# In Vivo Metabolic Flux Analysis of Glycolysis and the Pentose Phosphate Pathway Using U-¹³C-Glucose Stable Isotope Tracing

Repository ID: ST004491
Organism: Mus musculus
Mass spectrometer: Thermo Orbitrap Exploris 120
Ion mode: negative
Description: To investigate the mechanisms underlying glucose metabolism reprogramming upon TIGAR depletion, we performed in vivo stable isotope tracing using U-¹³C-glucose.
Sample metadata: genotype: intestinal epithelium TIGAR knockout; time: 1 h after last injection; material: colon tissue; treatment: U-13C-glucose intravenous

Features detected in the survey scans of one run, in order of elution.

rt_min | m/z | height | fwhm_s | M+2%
5.85 | 365.0607 | 3.2e5 | 2 | -
5.85 | 400.0066 | 2.7e5 | 2 | -
5.85 | 195.9058 | 2.5e5 | 5 | -
5.85 | 113.0154 | 2.4e5 | 1 | -
5.85 | 272.8832 | 2.2e5 | 5 | -
5.85 | 363.0477 | 2.1e5 | 2 | -
5.85 | 173.0091 | 1.5e6 | 2 | -
5.85 | 435.1191 | 5.5e5 | 2 | 7
5.85 | 482.0096 | 4.9e5 | 2 | 7
5.85 | 461.9760 | 3.6e5 | 2 | -
5.85 | 747.0910 | 2.9e5 | 2 | -
5.85 | 367.0675 | 2.2e5 | 2 | -
5.86 | 112.0122 | 8.0e5 | 5 | -
5.86 | 203.0674 | 2.3e5 | 2 | -
5.86 | 89.0244 | 1.1e6 | 4 | -
5.86 | 86.0328 | 5.6e5 | 1 | -
5.86 | 421.0659 | 2.8e5 | 2 | -
5.86 | 168.0431 | 1.6e6 | 1 | -
5.86 | 141.0170 | 5.0e5 | 2 | -
5.86 | 134.0472 | 3.6e5 | 3 | -
5.87 | 112.0516 | 9.3e5 | 1 | -
5.87 | 565.0478 | 4.3e5 | 4 | -
5.87 | 545.1170 | 2.7e5 | 2 | -
5.87 | 130.0227 | 1.6e6 | 1 | -
5.87 | 112.0122 | 9.9e5 | 4 | -
5.87 | 113.0155 | 4.4e5 | 2 | -
5.87 | 194.9465 | 2.2e5 | 4 | -
5.88 | 387.1174 | 1.7e6 | 3 | 2
5.88 | 86.0328 | 1.5e6 | 2 | -
5.88 | 174.0125 | 9.3e5 | 2 | -
5.88 | 131.0261 | 6.1e5 | 2 | -
5.88 | 175.0158 | 4.8e5 | 2 | -
5.88 | 87.0362 | 4.5e5 | 2 | -
5.88 | 275.0217 | 2.1e5 | 5 | -
5.89 | 112.0517 | 1.0e6 | 6 | -
5.89 | 221.0601 | 2.6e5 | 5 | -
5.89 | 280.0356 | 5.4e5 | 5 | -
5.89 | 302.0647 | 3.4e5 | 3 | -
5.90 | 630.1939 | 3.9e5 | 4 | -
5.90 | 174.9469 | 2.6e5 | 11 | -
5.90 | 608.2120 | 1.1e6 | 4 | 5
5.90 | 791.2781 | 7.0e5 | 3 | 10
5.90 | 646.1681 | 6.8e5 | 4 | -
5.90 | 136.0243 | 5.7e5 | 4 | -
5.90 | 829.2342 | 4.9e5 | 3 | 9
5.90 | 132.0303 | 3.6e5 | 2 | -
5.90 | 974.3437 | 2.4e5 | 2 | -
5.90 | 122.9853 | 2.3e5 | 5 | -
5.91 | 117.0104 | 6.3e5 | 1 | -
5.91 | 744.1453 | 2.2e5 | 4 | -
5.91 | 88.0404 | 3.5e5 | 5 | -
5.91 | 813.2605 | 2.6e5 | 3 | -
5.91 | 1012.2994 | 2.1e5 | 3 | -
5.91 | 71.0139 | 1.8e6 | 2 | -
5.91 | 306.0766 | 1.7e6 | 5 | 5
5.91 | 192.0231 | 1.7e6 | 2 | -
5.91 | 116.9286 | 9.4e5 | 4 | -
5.91 | 141.0169 | 5.6e5 | 3 | -
5.91 | 178.0721 | 2.0e5 | 4 | -
5.91 | 728.1696 | 2.0e5 | 4 | -
5.92 | 116.0071 | 1.6e6 | 6 | -
5.92 | 89.0244 | 1.2e6 | 3 | -
5.92 | 96.9695 | 1.5e6 | 4 | -
5.93 | 128.0354 | 2.7e5 | 20 | -
5.93 | 116.0071 | 1.4e6 | 2 | -
5.93 | 87.0087 | 7.9e5 | 6 | -
5.93 | 203.1037 | 4.5e5 | 2 | -
5.94 | 236.9880 | 4.3e5 | 4 | -
5.94 | 141.0170 | 5.1e5 | 5 | -
5.94 | 536.0688 | 4.7e5 | 2 | 13
5.94 | 194.0298 | 3.4e5 | 15 | -
5.95 | 96.9696 | 1.3e6 | 1 | -
5.95 | 112.0122 | 9.1e5 | 2 | -
5.95 | 113.0155 | 3.7e5 | 4 | -
5.95 | 174.9374 | 9.7e5 | 1 | -
5.95 | 134.8947 | 4.3e5 | 3 | -
5.95 | 313.0041 | 3.8e5 | 3 | -
5.95 | 294.9935 | 2.8e5 | 3 | -
5.96 | 116.9286 | 1.1e6 | 2 | -
5.96 | 280.0261 | 2.9e5 | 2 | -
5.96 | 252.9147 | 2.7e5 | 3 | -
5.96 | 174.9374 | 1.8e6 | 1 | -
5.96 | 377.9935 | 1.2e6 | 2 | 10
5.96 | 259.8394 | 1.1e6 | 1 | -
5.96 | 216.9094 | 6.8e5 | 2 | -
5.96 | 156.9269 | 2.5e5 | 3 | -
5.97 | 97.9595 | 4.3e5 | 2 | -
5.97 | 179.8826 | 4.2e5 | 2 | -
5.97 | 176.9169 | 2.8e5 | 2 | -
5.97 | 236.8837 | 2.1e5 | 2 | -
5.97 | 540.0558 | 2.8e5 | 2 | 21
5.98 | 196.8853 | 1.3e6 | 2 | -
5.98 | 787.0214 | 3.0e5 | 2 | -
5.98 | 79.9573 | 2.3e5 | 2 | -
5.98 | 217.0030 | 1.4e6 | 11 | -
5.98 | 260.0258 | 8.4e5 | 3 | -
5.98 | 262.0325 | 7.1e5 | 3 | 21
5.98 | 261.0293 | 5.7e5 | 2 | -
5.98 | 209.0302 | 4.8e5 | 1 | -
5.98 | 625.9370 | 3.5e5 | 2 | -
5.98 | 711.0384 | 2.5e5 | 1 | -
5.99 | 112.0517 | 1.1e6 | 5 | -
5.99 | 363.0099 | 1.0e6 | 2 | -
5.99 | 265.0426 | 6.7e5 | 3 | -
5.99 | 519.0524 | 2.6e5 | 2 | -
5.99 | 231.1351 | 2.5e5 | 3 | -
5.99 | 199.0013 | 2.1e5 | 2 | -
5.99 | 689.0545 | 1.3e6 | 2 | 7
5.99 | 359.9999 | 1.2e6 | 2 | 17
5.99 | 358.9477 | 1.0e6 | 2 | 13
5.99 | 766.0181 | 3.1e5 | 1 | 24
5.99 | 361.9578 | 2.2e5 | 2 | -
6.00 | 282.9530 | 1.0e6 | 2 | -
6.00 | 243.0180 | 6.1e5 | 3 | -
6.00 | 118.9986 | 4.9e5 | 8 | -
6.00 | 113.0155 | 4.2e5 | 4 | -
6.00 | 284.9109 | 3.4e5 | 3 | -
6.00 | 194.0296 | 3.3e5 | 2 | -
6.00 | 364.9678 | 2.6e5 | 1 | -
6.00 | 285.9631 | 3.3e5 | 1 | -
6.00 | 100.9880 | 3.0e5 | 2 | -
6.00 | 429.0317 | 2.3e5 | 3 | -
6.00 | 173.0091 | 9.4e5 | 5 | -
6.00 | 561.9076 | 4.9e5 | 4 | -
6.00 | 271.4640 | 3.2e5 | 3 | -
6.00 | 280.9494 | 3.2e5 | 4 | -
6.00 | 445.0157 | 2.8e5 | 2 | -
6.00 | 75.0088 | 2.7e5 | 4 | -
6.00 | 280.4505 | 2.2e5 | 3 | -
6.00 | 403.9984 | 2.1e5 | 5 | -
6.00 | 422.0878 | 2.1e5 | 2 | -
6.01 | 329.0280 | 9.8e5 | 2 | -
6.01 | 262.9630 | 5.7e5 | 2 | -
6.01 | 534.4477 | 5.3e5 | 2 | -
6.01 | 1036.9546 | 3.6e5 | 4 | -
6.01 | 826.0756 | 2.8e5 | 2 | -
6.01 | 195.0510 | 2.4e5 | 2 | -
6.01 | 73.0295 | 2.4e5 | 90 | -
6.01 | 265.9730 | 2.3e5 | 2 | -
6.01 | 166.0438 | 2.2e5 | 4 | -
6.01 | 238.8917 | 2.0e5 | 2 | -
6.01 | 203.0866 | 1.9e6 | 3 | -
6.01 | 524.9616 | 1.8e6 | 3 | -
6.01 | 603.9563 | 1.7e6 | 3 | -
6.01 | 1034.9527 | 1.4e6 | 4 | -
6.01 | 562.9060 | 1.3e6 | 3 | -
6.01 | 201.0710 | 8.6e5 | 3 | -
6.01 | 126.4981 | 8.3e5 | 3 | -
6.01 | 583.9655 | 8.2e5 | 2 | -
6.01 | 591.0847 | 7.8e5 | 2 | -
6.01 | 146.0459 | 7.7e5 | 2 | -
6.01 | 158.9256 | 6.1e5 | 3 | -
6.01 | 158.9234 | 6.0e5 | 3 | -
6.01 | 235.9737 | 5.9e5 | 4 | -
6.01 | 166.9751 | 5.9e5 | 2 | -
6.01 | 605.9135 | 5.3e5 | 3 | -
6.01 | 135.0299 | 4.8e5 | 4 | -
6.01 | 1042.9423 | 3.6e5 | 4 | -
6.01 | 594.0950 | 3.3e5 | 2 | -
6.01 | 533.9477 | 3.1e5 | 4 | -
6.01 | 174.9925 | 2.4e5 | 2 | -
6.01 | 126.4964 | 2.4e5 | 2 | -
6.01 | 427.8515 | 2.1e5 | 2 | -
6.01 | 482.9402 | 2.0e5 | 3 | -
6.02 | 402.9949 | 1.8e6 | 5 | -
6.02 | 547.9447 | 1.5e6 | 3 | -
6.02 | 244.9524 | 6.3e5 | 2 | -
6.02 | 194.0297 | 5.1e5 | 2 | -
6.02 | 561.1689 | 4.8e5 | 2 | -
6.02 | 535.9470 | 4.0e5 | 4 | -
6.02 | 226.9419 | 4.0e5 | 2 | -
6.02 | 798.9303 | 3.9e5 | 3 | -
6.02 | 203.0741 | 2.5e5 | 3 | -
6.02 | 569.8921 | 2.3e5 | 2 | -
6.02 | 370.9339 | 2.2e5 | 2 | -
6.02 | 410.9139 | 1.5e6 | 4 | 15
6.02 | 129.0194 | 7.2e5 | 6 | -
6.02 | 789.4450 | 7.2e5 | 4 | -
6.02 | 179.0561 | 6.1e5 | 14 | -
6.02 | 523.9904 | 5.5e5 | 3 | -
6.02 | 147.0299 | 4.3e5 | 4 | -
6.02 | 346.0558 | 2.7e5 | 3 | -
6.02 | 519.4798 | 2.6e5 | 3 | -
6.02 | 652.0463 | 2.3e5 | 2 | -
6.02 | 487.9773 | 2.1e5 | 3 | -
6.03 | 264.4740 | 8.3e5 | 4 | -
6.03 | 408.0115 | 7.0e5 | 3 | -
6.03 | 265.1479 | 5.4e5 | 3 | -
6.03 | 466.0018 | 3.8e5 | 2 | -
6.03 | 593.0912 | 2.7e5 | 2 | -
6.03 | 545.9679 | 2.0e5 | 4 | -
6.03 | 781.9568 | 8.6e5 | 4 | -
6.03 | 607.9243 | 5.4e5 | 3 | -
6.03 | 528.4579 | 5.2e5 | 3 | -
6.03 | 158.9391 | 4.3e5 | 5 | -
6.03 | 529.9556 | 2.6e5 | 4 | -
6.03 | 1043.4431 | 2.4e5 | 4 | -
6.03 | 797.4339 | 2.0e5 | 3 | -
6.04 | 915.2401 | 3.6e5 | 3 | -
6.04 | 800.4336 | 2.4e5 | 4 | -
